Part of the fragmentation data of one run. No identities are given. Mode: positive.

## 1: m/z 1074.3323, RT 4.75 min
197.130[26.3],
199.108[25.5],
216.098[20.9],
227.103[69.1],
230.115[33.3],
249.128[27.2],
296.197[26.5],
326.172[51.4],
342.184[24.5],
428.215[32.0],
455.267[37.3],
475.225[100.0],
476.228[30.2],
529.300[25.6],
583.327[98.0],
584.328[33.6],
638.355[42.9],
1057.543[33.6]

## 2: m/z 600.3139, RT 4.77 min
72.084[10.0],
120.081[100.0],
121.083[12.2],
166.088[21.4],
169.095[10.4],
199.110[17.6],
217.134[23.8],
227.104[54.0],
245.128[37.5],
267.150[38.3],
268.158[11.9],
295.144[46.2],
296.149[15.0],
326.171[17.0],
394.216[17.3],
465.251[10.5],
471.228[10.4],
491.251[14.9]

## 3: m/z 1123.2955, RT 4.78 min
147.076[6.0],
260.162[7.7],
340.164[10.8],
342.184[8.1],
365.219[5.2],
453.248[5.7],
455.266[11.1],
601.337[100.0],
602.340[30.3],
603.344[7.4],
638.352[10.2],
700.406[8.2],
867.967[6.8],
868.471[6.9],
871.472[5.3],
933.541[6.7],
1032.613[16.5],
1033.618[10.1]

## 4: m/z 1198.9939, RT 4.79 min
197.129[7.4],
245.115[100.0],
246.118[12.1],
326.173[9.7],
340.164[9.7],
342.183[8.5],
373.174[7.2],
455.269[12.9],
583.326[53.0],
584.329[18.9],
638.354[19.1],
827.433[38.5],
828.436[17.3],
867.970[8.5],
868.468[8.5],
871.477[9.0],
1032.612[16.7],
1033.618[10.3]

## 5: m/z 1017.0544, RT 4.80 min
120.081[26.4],
136.075[28.1],
173.130[22.6],
197.129[27.4],
201.124[47.3],
227.103[67.0],
249.127[21.6],
296.199[30.2],
300.193[50.9],
326.174[47.7],
455.265[38.3],
475.227[93.6],
476.229[26.7],
583.327[100.0],
584.331[30.9],
638.354[44.4],
809.420[23.5],
988.532[21.9]

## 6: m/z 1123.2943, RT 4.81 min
147.076[8.2],
260.161[8.1],
261.161[9.4],
340.164[11.7],
342.183[10.3],
374.247[7.4],
455.267[10.2],
601.337[100.0],
602.339[31.8],
603.342[6.5],
638.354[11.2],
700.407[7.5],
794.411[5.9],
867.968[6.5],
868.470[7.0],
933.547[5.7],
1032.614[17.2],
1033.616[10.1]

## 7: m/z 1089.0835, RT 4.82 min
120.081[19.6],
187.144[24.6],
216.099[21.4],
226.120[14.8],
296.161[16.5],
323.173[46.4],
392.195[49.7],
393.196[13.7],
395.229[16.9],
410.203[35.9],
428.216[35.0],
491.265[35.5],
509.275[13.8],
526.272[21.3],
527.278[13.3],
640.370[100.0],
641.373[36.5],
673.340[16.8]

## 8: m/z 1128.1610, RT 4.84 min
233.166[25.1],
258.108[12.0],
261.161[67.1],
262.164[12.4],
292.131[19.7],
374.246[61.1],
375.249[13.5],
405.215[15.9],
421.173[21.7],
441.309[36.3],
534.259[12.8],
537.311[16.5],
601.338[16.7],
665.369[23.6],
794.413[51.5],
795.415[24.5],
1013.078[12.7],
1128.161[100.0]

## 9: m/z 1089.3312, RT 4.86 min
120.080[27.0],
187.145[26.3],
212.141[16.6],
296.159[15.0],
323.173[63.7],
392.196[74.3],
393.198[15.2],
395.230[24.5],
410.205[48.4],
428.217[19.7],
491.263[54.2],
509.274[18.9],
526.274[23.3],
527.283[18.3],
543.315[16.0],
640.368[100.0],
641.371[36.1],
673.338[18.0]

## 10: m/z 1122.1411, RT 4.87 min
120.080[68.2],
136.076[68.1],
169.134[82.2],
185.165[51.1],
197.129[95.1],
211.145[44.8],
231.171[67.0],
258.109[49.5],
261.161[65.7],
292.130[66.0],
310.215[85.2],
374.244[52.8],
421.174[63.0],
441.308[100.0],
601.340[83.7],
730.957[59.6],
731.456[59.7],
1094.675[53.7]

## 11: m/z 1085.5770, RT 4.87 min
120.080[33.4],
187.145[22.0],
212.141[18.1],
219.135[24.7],
323.173[59.1],
392.195[100.0],
393.197[18.5],
395.230[29.5],
410.206[66.4],
491.264[56.9],
492.266[21.1],
509.274[31.0],
526.273[31.8],
622.358[19.9],
640.371[92.2],
641.372[26.5],
673.341[25.8],
840.486[36.6]

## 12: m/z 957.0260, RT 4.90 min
226.120[29.8],
227.103[69.3],
249.128[26.3],
326.173[45.3],
340.163[62.5],
342.183[28.2],
365.218[23.0],
453.248[35.9],
455.266[33.0],
475.224[95.7],
583.326[100.0],
584.329[36.2],
638.354[45.8],
809.422[24.5],
867.969[28.3],
868.471[24.5],
908.493[22.1],
933.545[31.0]

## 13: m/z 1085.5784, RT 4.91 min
120.081[35.2],
219.134[24.9],
295.141[26.6],
295.178[23.9],
296.161[27.5],
323.172[97.2],
392.194[100.0],
393.197[25.7],
395.231[38.1],
410.206[90.1],
491.262[80.5],
509.275[37.4],
526.272[28.9],
640.369[94.7],
641.371[25.6],
673.342[28.8],
840.485[50.3],
841.485[26.3]

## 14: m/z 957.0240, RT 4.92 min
217.134[26.0],
226.119[29.5],
227.104[72.7],
245.129[25.7],
249.128[28.3],
326.173[49.0],
340.162[64.9],
342.182[26.6],
365.219[27.3],
453.246[38.1],
455.266[36.5],
475.224[99.2],
583.326[100.0],
584.328[35.8],
638.353[41.4],
809.424[26.4],
867.968[27.1],
933.540[30.2]

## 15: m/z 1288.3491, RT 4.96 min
217.134[20.3],
227.103[34.3],
235.145[14.6],
245.131[15.4],
263.140[19.3],
326.174[31.6],
340.161[12.9],
360.194[22.2],
365.219[15.4],
455.267[12.2],
475.224[100.0],
476.226[26.7],
507.262[14.5],
583.327[25.5],
1057.546[24.5],
1200.635[12.0],
1200.968[13.1],
1288.345[32.8]

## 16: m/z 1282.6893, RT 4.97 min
227.103[54.1],
245.129[16.7],
263.139[20.8],
326.173[46.8],
340.163[19.4],
360.195[21.6],
455.268[17.2],
457.267[60.6],
475.224[100.0],
476.230[23.1],
583.326[46.3],
638.353[23.9],
735.373[18.9],
871.477[16.2],
1056.072[17.0],
1056.572[21.3],
1057.547[28.8],
1282.695[24.9]

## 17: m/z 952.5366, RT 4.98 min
199.109[23.8],
226.119[34.4],
227.104[81.8],
245.130[25.6],
263.141[22.9],
326.173[50.1],
340.164[69.3],
342.184[33.6],
365.223[29.7],
453.248[26.2],
455.268[35.5],
457.269[86.7],
583.326[100.0],
584.331[30.8],
638.353[40.4],
871.475[23.2],
908.492[26.5],
933.545[23.8]

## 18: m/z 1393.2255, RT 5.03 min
169.134[19.4],
197.129[23.0],
323.174[8.4],
326.172[50.7],
327.176[11.5],
410.207[8.5],
491.263[6.9],
509.275[6.2],
526.273[6.1],
543.314[9.6],
570.294[7.4],
640.367[100.0],
641.371[35.8],
671.343[6.3],
787.438[8.7],
800.388[6.6],
1176.601[6.0],
1393.223[24.1]

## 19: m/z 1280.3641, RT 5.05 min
227.103[46.4],
263.142[20.8],
326.173[55.9],
340.162[22.5],
455.267[29.6],
475.224[55.5],
476.227[19.5],
489.240[77.5],
490.244[19.0],
583.325[100.0],
584.328[36.4],
638.353[30.5],
653.352[20.9],
871.476[20.6],
1032.615[21.3],
1057.546[21.9],
1071.561[30.6],
1072.559[19.0]

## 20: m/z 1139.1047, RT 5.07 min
120.081[22.3],
129.102[17.4],
159.114[15.9],
216.136[14.4],
323.172[51.3],
392.195[67.7],
393.194[17.9],
395.228[21.9],
410.203[46.4],
491.262[38.2],
492.269[14.5],
526.272[19.5],
543.316[13.6],
640.368[100.0],
641.372[33.9],
673.340[15.3],
840.486[24.3],
904.482[15.5]

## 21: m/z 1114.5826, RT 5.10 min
120.081[21.8],
169.134[24.8],
187.110[14.9],
197.129[26.2],
212.140[14.1],
295.143[15.1],
323.173[36.7],
326.171[57.2],
392.196[57.6],
393.194[13.9],
395.232[16.7],
410.207[35.1],
491.264[32.7],
526.272[21.0],
543.314[12.9],
640.370[100.0],
641.371[27.0],
673.339[14.6]

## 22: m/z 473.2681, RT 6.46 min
120.965[5.9],
154.940[3.3],
190.965[4.9],
195.003[11.8],
210.969[4.8],
228.977[4.6],
246.989[3.5],
308.944[12.8],
313.274[43.8],
314.282[6.2],
326.955[3.2],
346.966[3.5],
353.265[3.9],
415.226[8.8],
433.235[100.0],
434.234[13.8],
449.201[10.7],
467.209[7.1]

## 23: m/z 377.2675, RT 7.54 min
81.072[12.1],
93.069[5.8],
95.087[5.8],
112.026[16.9],
131.000[35.9],
149.012[55.1],
153.006[6.5],
167.022[31.3],
223.050[5.2],
319.196[16.3],
320.196[6.1],
337.206[79.4],
338.211[48.8],
339.212[10.3],
341.202[6.9],
355.213[10.5],
356.222[8.7],
377.269[100.0]

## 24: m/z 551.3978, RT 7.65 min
123.116[3.7],
131.001[11.9],
149.012[22.2],
167.022[11.5],
197.120[33.8],
206.125[29.4],
243.143[17.2],
263.238[8.8],
319.195[14.7],
337.206[76.6],
337.274[8.1],
338.209[14.9],
355.215[12.8],
356.221[4.0],
374.259[100.0],
374.761[53.4],
375.262[13.6],
393.234[6.6]

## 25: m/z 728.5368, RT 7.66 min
197.120[5.0],
206.126[5.2],
243.144[4.0],
263.238[1.4],
319.196[1.1],
337.206[6.5],
337.274[1.2],
338.208[1.3],
355.215[1.1],
374.259[58.4],
374.760[29.8],
375.262[7.6],
375.762[1.9],
376.257[1.5],
377.268[100.0],
378.271[15.3],
379.272[1.3],
393.231[1.7]

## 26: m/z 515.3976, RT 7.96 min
112.028[27.4],
121.032[6.2],
131.002[7.9],
149.012[12.3],
223.048[29.5],
231.145[52.3],
240.150[10.8],
313.207[26.1],
313.269[8.4],
331.217[61.9],
332.220[9.1],
350.258[100.0],
350.760[55.7],
351.262[15.5],
359.264[5.3],
387.243[26.0],
405.254[13.4],
406.254[5.5]

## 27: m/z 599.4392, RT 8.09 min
319.194[17.2],
320.199[4.9],
337.206[100.0],
338.209[19.9],
339.207[4.1],
355.216[17.4],
356.220[6.0],
597.388[1.7]

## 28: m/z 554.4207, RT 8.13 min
112.027[14.3],
131.001[5.5],
149.012[8.5],
207.133[7.6],
223.050[9.6],
244.152[40.7],
283.261[5.4],
321.214[7.5],
339.221[56.2],
339.289[6.9],
340.224[11.9],
340.323[13.0],
357.231[23.7],
376.275[100.0],
376.775[68.6],
377.274[12.5],
395.246[6.6],
413.259[6.4]

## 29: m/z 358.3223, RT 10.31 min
115.963[6.0],
161.096[16.4],
203.141[17.0],
217.157[11.4],
219.175[100.0],
220.178[11.9],
273.222[8.6],
292.800[5.6],
343.304[20.1],
344.306[5.4]

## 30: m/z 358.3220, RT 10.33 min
148.958[4.6],
161.090[5.7],
162.103[6.5],
163.113[7.0],
203.142[17.3],
217.158[4.5],
219.175[100.0],
220.179[19.5],
273.220[12.2],
343.297[8.1]

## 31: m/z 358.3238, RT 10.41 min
161.094[6.7],
163.113[2.3],
203.142[11.6],
204.148[2.4],
205.160[6.8],
217.158[4.6],
218.163[2.0],
219.175[100.0],
220.178[14.3],
221.179[1.5],
259.206[3.2],
273.220[11.5],
301.253[1.7],
343.301[13.1],
344.302[3.4]

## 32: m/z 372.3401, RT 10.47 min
177.127[3.2],
217.159[28.1],
218.165[3.5],
232.186[3.7],
233.189[100.0],
234.194[12.4]

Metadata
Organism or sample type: Mus musculus
Mass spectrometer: impact
Sample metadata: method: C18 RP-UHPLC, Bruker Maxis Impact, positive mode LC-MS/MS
